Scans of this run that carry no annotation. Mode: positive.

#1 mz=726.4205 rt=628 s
117.0795 / 13; 175.1179 / 13; 380.2055 / 17; 381.2066 / 18; 388.2106 / 10; 389.2167 / 15; 409.2226 / 11; 410.2148 / 11; 424.2317 / 10; 433.2396 / 12; 438.2334 / 14; 439.2358 / 13; 446.2509 / 12; 447.2474 / 14; 460.2577 / 10; 497.2694 / 10; 505.2800 / 14; 526.2910 / 11; 555.3055 / 12; 563.3231 / 18; 663.3806 / 11; 677.3903 / 18; 677.7302 / 28; 678.0602 / 18; 680.3945 / 11; 709.4106 / 11; 723.4194 / 10; 726.4202 / 999

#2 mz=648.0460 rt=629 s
115.0639 / 51; 117.0784 / 36; 166.1125 / 22; 175.1167 / 26; 186.1055 / 37; 233.1521 / 20; 331.1778 / 39; 342.1842 / 30; 351.1856 / 32; 371.2033 / 19; 380.2135 / 19; 402.7342 / 19; 409.2301 / 38; 438.2428 / 47; 447.2493 / 53; 448.2521 / 19; 487.2949 / 19; 491.2750 / 19; 496.7907 / 19; 505.2828 / 51; 554.3117 / 22; 563.3226 / 23; 572.6481 / 22; 621.3634 / 29; 628.6913 / 21; 645.3452 / 25; 646.1304 / 20; 648.0442 / 999

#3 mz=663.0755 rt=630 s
117.0869 / 7; 175.1220 / 8; 299.1633 / 7; 373.2153 / 13; 380.2179 / 11; 389.2245 / 12; 402.2329 / 15; 409.2400 / 10; 431.2543 / 9; 433.2487 / 16; 438.2584 / 7; 447.2670 / 14; 460.2674 / 9; 460.7723 / 12; 467.2743 / 13; 489.2859 / 10; 489.7958 / 8; 491.2892 / 9; 505.3000 / 10; 518.3053 / 9; 549.3273 / 7; 563.3364 / 12; 607.3629 / 10; 621.3799 / 14; 663.0757 / 999

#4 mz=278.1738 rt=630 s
91.0493 / 463; 105.0639 / 568; 115.0479 / 129; 117.0633 / 440; 129.0617 / 207; 141.0601 / 104; 153.0607 / 100; 155.0772 / 320; 156.0794 / 70; 178.0678 / 278; 179.0739 / 490; 190.0666 / 70; 191.0749 / 999; 192.0793 / 435; 193.0911 / 226; 202.0642 / 107; 203.0731 / 430; 204.0806 / 554; 205.0882 / 514; 206.0934 / 98; 207.1055 / 65; 217.0867 / 102; 218.0967 / 665; 219.0986 / 91; 231.1039 / 65; 233.1185 / 644; 234.1218 / 155; 278.1717 / 275

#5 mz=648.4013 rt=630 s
87.0400 / 13; 115.0670 / 21; 117.0851 / 15; 175.1209 / 25; 186.1158 / 13; 313.1778 / 18; 322.1863 / 21; 371.2141 / 13; 380.2199 / 56; 389.2269 / 37; 409.2394 / 33; 409.7421 / 21; 410.2487 / 14; 438.2576 / 16; 438.7606 / 28; 447.2668 / 45; 448.2654 / 20; 467.2788 / 23; 503.2820 / 14; 505.3066 / 25; 524.3099 / 15; 554.3325 / 13; 563.3397 / 27; 583.3637 / 16; 621.3748 / 16; 622.3811 / 13; 645.8823 / 33; 648.3997 / 999

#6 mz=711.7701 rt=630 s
117.0826 / 23; 175.1233 / 15; 197.1012 / 12; 347.1795 / 16; 388.2216 / 15; 389.2242 / 15; 395.2244 / 13; 417.2367 / 20; 424.2460 / 13; 431.2467 / 13; 438.2581 / 13; 446.2574 / 15; 447.2679 / 17; 475.2743 / 13; 482.2776 / 12; 504.2923 / 12; 504.8012 / 15; 535.3140 / 12; 549.3291 / 13; 607.3564 / 12; 662.7364 / 30; 663.0764 / 26; 663.4070 / 41; 663.7407 / 18; 679.4171 / 15; 708.7661 / 13; 709.1038 / 13; 711.7704 / 999

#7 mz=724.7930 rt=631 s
352.1914 / 346; 381.2139 / 637; 389.2255 / 729; 410.2281 / 673; 438.2598 / 566; 439.2480 / 397; 447.2648 / 695; 467.2766 / 447; 467.7773 / 337; 468.2748 / 650; 468.7671 / 430; 496.2954 / 385; 497.2908 / 675; 505.2998 / 546; 507.2769 / 367; 526.3036 / 420; 555.3271 / 529; 563.3370 / 428; 621.3807 / 367; 623.3563 / 529; 677.4149 / 432; 677.7457 / 699; 679.4112 / 372; 681.3975 / 594; 721.1016 / 764; 721.4317 / 999; 721.7662 / 337; 722.1084 / 610

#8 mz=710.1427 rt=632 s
115.0714 / 356; 117.0868 / 539; 175.1299 / 328; 186.1202 / 361; 366.2135 / 363; 389.2394 / 600; 405.2323 / 335; 417.2483 / 371; 433.2608 / 320; 446.2736 / 532; 446.7691 / 437; 447.2807 / 510; 463.2700 / 332; 475.2918 / 412; 475.7960 / 574; 496.3186 / 389; 504.3074 / 540; 505.3206 / 396; 511.3181 / 395; 521.3101 / 312; 621.3987 / 399; 662.7650 / 999; 663.0976 / 738; 663.4302 / 902; 663.7613 / 490; 679.4394 / 403; 695.4302 / 437; 707.4527 / 332

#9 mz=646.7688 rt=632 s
117.0874 / 471; 175.1261 / 230; 186.1172 / 228; 313.1900 / 337; 331.2003 / 302; 380.2315 / 316; 380.7365 / 246; 389.2385 / 878; 390.2423 / 238; 400.2490 / 249; 409.2533 / 621; 409.7574 / 342; 438.2717 / 999; 447.2781 / 498; 448.2791 / 258; 467.2971 / 456; 467.7962 / 275; 496.3111 / 351; 505.3186 / 569; 506.3223 / 228; 525.8448 / 312; 554.3474 / 286; 561.3533 / 244; 563.3569 / 662; 621.3983 / 639; 622.4008 / 266

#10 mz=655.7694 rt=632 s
99.0766 / 288; 117.0872 / 405; 119.0931 / 313; 186.1206 / 379; 255.1503 / 349; 344.2084 / 522; 344.7150 / 430; 351.7167 / 326; 373.2278 / 396; 375.2171 / 454; 380.2318 / 607; 389.2395 / 519; 402.2476 / 650; 409.2556 / 377; 431.2668 / 820; 431.7679 / 366; 433.2645 / 920; 438.2712 / 364; 447.2813 / 999; 448.2851 / 294; 460.2866 / 473; 467.2919 / 362; 489.3045 / 603; 496.3132 / 371; 505.3174 / 407; 547.8393 / 354; 653.4078 / 307; 653.7543 / 309

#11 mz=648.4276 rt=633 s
117.0897 / 15; 233.1710 / 13; 313.1936 / 14; 331.2039 / 10; 342.2108 / 13; 342.7111 / 12; 351.2189 / 18; 380.2379 / 15; 380.7403 / 11; 389.2432 / 29; 409.2594 / 29; 438.2779 / 23; 447.2832 / 26; 448.2851 / 13; 467.2970 / 30; 467.7994 / 13; 496.3172 / 11; 496.8212 / 11; 503.3055 / 12; 505.3238 / 32; 563.3638 / 20; 564.3654 / 10; 621.4056 / 30; 645.4127 / 10; 645.6602 / 18; 645.9073 / 14; 646.1569 / 11; 648.4280 / 999

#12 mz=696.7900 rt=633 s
108.0855 / 16; 117.0873 / 19; 190.9001 / 18; 244.1586 / 25; 342.2133 / 17; 380.2332 / 21; 380.7360 / 22; 389.2462 / 29; 395.2425 / 17; 409.2619 / 16; 424.2583 / 23; 438.2786 / 16; 453.2788 / 17; 460.2935 / 27; 496.3145 / 18; 505.3266 / 19; 511.8199 / 26; 525.3535 / 22; 535.3140 / 18; 563.3646 / 19; 648.0916 / 29; 648.4309 / 58; 648.7614 / 40; 649.0933 / 25; 651.4100 / 23; 677.4422 / 16; 679.4441 / 39; 696.7906 / 999

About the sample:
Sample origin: Mus musculus
Instrument: maXis
Sample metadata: method: C18 reverse phase, positive ESI LC-MS/MS; time: day of treatment: d3; material: feces; treatment: pHMO in drinking water; treatment stage: Treatment
Repository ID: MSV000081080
